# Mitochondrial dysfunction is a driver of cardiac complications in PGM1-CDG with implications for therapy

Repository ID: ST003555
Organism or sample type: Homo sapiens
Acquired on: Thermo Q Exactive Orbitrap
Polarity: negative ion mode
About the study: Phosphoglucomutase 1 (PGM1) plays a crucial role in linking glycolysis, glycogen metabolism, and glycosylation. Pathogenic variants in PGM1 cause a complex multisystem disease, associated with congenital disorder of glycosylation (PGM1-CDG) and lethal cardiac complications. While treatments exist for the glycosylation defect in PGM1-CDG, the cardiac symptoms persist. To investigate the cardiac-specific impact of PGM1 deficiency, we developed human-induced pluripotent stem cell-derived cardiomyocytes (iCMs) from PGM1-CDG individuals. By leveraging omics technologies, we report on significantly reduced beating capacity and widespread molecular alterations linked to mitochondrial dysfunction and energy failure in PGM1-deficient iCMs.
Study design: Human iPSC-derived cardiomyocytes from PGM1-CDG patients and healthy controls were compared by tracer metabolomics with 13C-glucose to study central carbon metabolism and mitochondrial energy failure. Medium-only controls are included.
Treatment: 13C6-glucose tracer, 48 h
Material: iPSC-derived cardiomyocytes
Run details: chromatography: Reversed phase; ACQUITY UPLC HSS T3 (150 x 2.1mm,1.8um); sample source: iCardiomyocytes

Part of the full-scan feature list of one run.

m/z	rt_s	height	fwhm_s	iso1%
210.157	1475	1.0e6	9	-
210.145	1476	2.5e6	10	-
210.159	1476	6.7e5	13	-
210.146	1478	1.7e6	10	-
437.223	1478	5.3e5	5	-
223.145	1478	1.2e6	28	-
525.355	1479	2.2e6	51	36
481.329	1479	4.8e5	14	-
539.334	1479	8.2e5	36	-
225.113	1479	4.8e5	21	-
212.166	1480	4.3e6	21	13
251.176	1480	1.7e6	14	17
313.213	1480	1.3e6	42	-
347.233	1480	1.0e6	13	-
574.387	1480	1.1e6	11	34
142.124	1481	5.6e6	14	8
471.308	1482	8.9e5	13	-
191.108	1482	6.8e5	14	-
340.285	1483	5.3e5	24	-
342.228	1483	1.0e7	16	19
509.360	1483	4.6e6	14	32
312.127	1483	1.9e6	11	18
266.140	1483	8.2e5	45	-
310.166	1485	1.8e6	16	18
454.281	1485	7.1e5	11	-
227.129	1486	1.6e7	13	13
183.139	1486	1.4e6	12	-
240.124	1486	1.3e6	29	-
140.145	1486	5.2e5	11	-
184.134	1487	5.2e6	13	10
166.124	1487	9.3e5	12	-
511.340	1487	2.6e6	18	25
456.297	1487	5.2e5	14	-
285.182	1488	5.5e5	20	-
229.144	1488	9.7e6	13	-
370.187	1488	5.0e5	20	-
343.259	1490	1.1e7	14	-
345.210	1490	7.7e5	18	-
237.161	1490	5.3e5	18	-
340.139	1490	5.1e5	10	-
225.161	1490	4.8e5	18	-
510.392	1491	1.9e6	13	31
238.145	1491	1.8e6	25	15
199.134	1491	1.0e6	17	-
319.215	1491	8.5e5	11	-
324.145	1491	6.0e5	11	-
113.097	1491	5.9e5	30	-
116.929	1491	1.2e7	56	-
344.207	1491	3.6e6	18	-
344.263	1491	2.3e6	14	-
283.239	1491	2.3e6	15	19
138.093	1491	6.7e5	13	-
330.192	1491	6.6e5	32	-
206.119	1491	5.7e5	89	-
230.148	1492	1.3e6	13	-
289.165	1492	7.8e5	34	-
242.176	1492	9.1e6	12	13
238.108	1492	9.9e5	12	-
197.118	1492	7.5e5	37	-
243.171	1495	2.3e6	14	14
523.340	1495	1.4e6	25	-
209.118	1495	8.3e5	15	-
483.308	1495	5.3e5	17	-
411.123	1495	4.9e5	10	-
296.150	1495	1.1e6	16	21
210.145	1495	1.0e6	10	-
313.184	1495	7.4e5	19	-
328.176	1495	6.1e5	132	-
352.158	1495	5.1e5	44	-
184.098	1496	6.4e5	213	-
213.133	1497	5.1e5	65	-
312.181	1497	3.8e6	21	-
210.155	1497	9.2e5	13	-
236.096	1497	8.8e5	11	-
356.207	1498	2.9e6	20	-
227.176	1498	2.5e6	42	-
142.087	1498	6.9e5	124	-
298.166	1499	1.2e6	27	17
222.150	1500	1.1e6	36	-
357.210	1500	5.7e5	20	-
213.150	1501	1.1e6	16	-
141.092	1501	1.6e7	4	-
256.119	1501	6.2e5	18	-
228.160	1502	1.4e7	25	15
268.155	1503	4.9e6	13	16
507.345	1505	1.8e6	31	28
210.145	1505	8.0e5	14	-
574.387	1505	6.6e5	11	42
272.187	1505	2.1e6	71	-
407.255	1505	6.4e5	13	-
347.233	1506	1.6e6	13	23
354.191	1506	2.3e6	11	21
256.155	1507	1.2e7	14	14
223.095	1507	4.2e6	15	11
369.275	1507	5.2e5	23	-
254.176	1507	6.3e6	17	14
225.150	1507	1.2e6	14	-
210.155	1507	8.0e5	14	-
226.151	1507	5.9e5	14	-
255.171	1509	6.3e5	17	-
401.265	1509	5.3e5	13	-
367.296	1510	1.3e6	15	21
183.139	1510	1.3e6	17	-
160.106	1510	5.9e5	133	-
187.134	1511	5.9e5	13	-
285.218	1511	5.6e5	20	-
295.202	1513	1.3e7	14	18
522.355	1513	2.0e6	12	28
239.176	1514	1.2e6	15	16
303.228	1514	2.3e6	14	17
252.160	1514	1.2e6	91	-
290.197	1514	4.9e5	20	-
159.103	1515	6.2e6	263	-
132.924	1515	5.5e6	238	-
116.921	1515	5.0e6	57	-
131.944	1515	2.5e6	240	-
214.181	1515	1.7e6	338	14
155.002	1515	1.5e6	269	-
298.275	1515	5.7e5	14	-
284.150	1515	1.9e6	9	16
153.092	1515	1.2e6	25	-
285.190	1515	5.0e5	17	-
208.101	1516	7.6e5	9	-
295.155	1516	6.3e5	12	-
201.150	1517	7.0e5	12	-
210.145	1517	5.3e5	20	-
230.176	1517	4.7e5	20	-
143.108	1518	1.3e7	14	9
340.212	1518	6.5e6	17	20
264.160	1518	9.7e5	15	-
220.134	1518	5.1e5	21	-
284.186	1519	2.7e6	34	-
209.106	1519	1.1e6	14	-
288.181	1521	5.7e6	63	15
98.061	1521	4.3e6	40	-
243.171	1521	1.6e6	17	14
301.213	1521	1.4e6	15	18
241.192	1521	1.2e6	13	-
328.249	1521	6.1e5	11	-
378.189	1521	4.7e5	10	-
296.186	1522	1.2e7	18	17
425.338	1522	1.4e7	13	25
411.323	1522	1.1e6	16	23
341.207	1522	5.0e5	21	-
207.150	1523	1.6e6	14	-
151.077	1523	5.8e5	14	-
226.181	1524	2.1e6	18	15
297.218	1524	1.7e6	35	17
312.127	1524	1.4e6	11	21
119.035	1525	4.8e6	300	-
154.124	1525	1.0e6	12	-
536.371	1525	8.3e5	8	24
521.360	1525	7.9e5	11	29
219.143	1525	6.6e5	299	-
469.329	1526	7.4e5	11	-
489.295	1526	5.9e5	11	-
606.486	1526	4.9e5	10	-
481.329	1526	3.1e6	9	28
399.286	1526	8.0e5	16	-
322.163	1527	3.3e6	13	18
467.313	1527	2.4e6	11	29
184.171	1527	2.2e6	12	-
303.192	1527	1.8e6	19	-
171.122	1527	8.3e5	16	-
503.310	1527	7.2e5	8	-
537.355	1527	6.3e5	9	-
498.355	1528	1.8e6	9	29
413.302	1528	1.8e6	13	21
253.144	1528	6.3e5	14	-
451.318	1528	5.6e5	9	-
385.307	1528	1.2e6	21	-
236.202	1528	6.9e5	11	-
484.340	1529	1.0e6	13	29
266.176	1530	7.5e6	86	15
257.187	1530	4.5e6	16	13
268.192	1530	4.5e6	18	16
317.207	1530	2.3e6	16	-
171.150	1530	1.6e6	14	-
233.118	1530	9.5e5	13	-
85.030	1530	9.1e5	26	-
240.167	1530	7.4e5	9	-
210.114	1530	7.0e5	32	-
240.154	1532	5.5e5	6	-
350.233	1532	1.1e6	13	25
280.155	1533	8.1e5	50	-
523.376	1533	4.2e6	7	29
524.407	1533	8.8e5	11	31
266.212	1533	5.3e5	13	-
345.247	1534	2.2e6	17	-
525.391	1534	1.8e6	6	34
284.223	1534	7.4e6	18	17
142.124	1534	6.3e6	20	9
509.360	1534	3.0e6	17	30
139.077	1534	1.9e6	16	-
511.376	1534	1.4e6	17	-
325.213	1534	1.1e6	33	-
370.223	1534	1.0e6	41	23
343.259	1535	1.3e7	17	18
73.030	1535	3.8e6	9	-
283.239	1535	3.3e6	17	17
